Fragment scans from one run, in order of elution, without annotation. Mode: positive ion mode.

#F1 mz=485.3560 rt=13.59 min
large (20-100%): 485.3560 442.3642
small (0-20%): 366.3131 367.3206 426.3347 443.3652 374.3070 374.2630 146.0946 158.0919 162.0888 140.1037 444.3389 226.1565

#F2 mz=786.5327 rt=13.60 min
large (20-100%): 786.5346
small (0-20%): 505.3329 447.2905 679.4504 563.3713 215.1403 621.4171 737.4939 416.3131 442.3206 417.3054 564.3771 622.4167 506.3300

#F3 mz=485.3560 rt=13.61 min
large (20-100%): 485.3559 442.3616
small (0-20%): 204.0990 366.3110 160.0382 158.0945 443.3683 367.3177 162.0903 186.1255 374.2626 426.3329 119.0727 356.2887

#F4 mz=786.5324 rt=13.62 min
large (20-100%): 786.5319
small (0-20%): 389.2473 442.3282 505.3294 621.4106 563.3727 679.4443 157.1225 175.1316 417.3163 447.2916 186.1227 564.3736 157.1008

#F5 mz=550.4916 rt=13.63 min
large (20-100%): 550.4920
small (0-20%): 532.4810 533.4857 534.4924 548.5013 534.4242 535.5049 438.3316 160.0398 242.1846 325.2631 364.2891 136.0349 470.4553

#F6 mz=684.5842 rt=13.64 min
large (20-100%): 681.5574 684.5842 682.5663 624.5638
small (0-20%): 621.5765 621.5367 663.5484 620.5334 622.5479 603.5277 623.5369 666.5124 664.4776 372.2459

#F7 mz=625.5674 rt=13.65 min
large (20-100%): 625.5674 622.0228
small (0-20%): 622.5450 623.0245 623.5511 623.5103 564.5472 624.0296 540.0020 623.3688 582.5516 583.5498 393.9670 605.5027

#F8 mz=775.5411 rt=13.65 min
large (20-100%): 447.2858 773.5707 389.2462 563.3707 175.1316 186.1215 445.2790 505.3310 679.4527 390.2558 735.4828 157.0994 291.2163 115.0738

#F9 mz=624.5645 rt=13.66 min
large (20-100%): 624.5648 622.0219
small (0-20%): 623.0247 622.5442 621.5342 539.9999 558.0098 564.5421 582.5544 477.9843 102.0529 393.9670 606.4973 622.0956

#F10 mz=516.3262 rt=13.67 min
large (20-100%): 160.0373 178.0469 238.0689 134.0582 132.0420
small (0-20%): 196.0564 161.0410 144.0522 239.0710 179.0497 412.2811 135.0621 220.0617 212.2362

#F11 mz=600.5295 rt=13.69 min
large (20-100%): 600.5275 598.5490 278.2804 102.0538
small (0-20%): 322.2693 238.2516 262.2499 280.2585 276.2643 279.2849 236.2315 558.5168 303.2645 582.4131

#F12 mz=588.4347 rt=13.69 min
large (20-100%): 570.4236 571.4269 588.4329
small (0-20%): 572.4322 585.5624 586.5592 573.4337 574.4562 299.1348 568.4444 302.1548 270.1948

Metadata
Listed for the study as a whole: Homo sapiens, Rattus norvegicus
MS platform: maXis
Preparation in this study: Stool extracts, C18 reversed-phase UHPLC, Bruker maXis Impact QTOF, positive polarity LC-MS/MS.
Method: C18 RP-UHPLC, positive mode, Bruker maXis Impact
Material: stool
Title: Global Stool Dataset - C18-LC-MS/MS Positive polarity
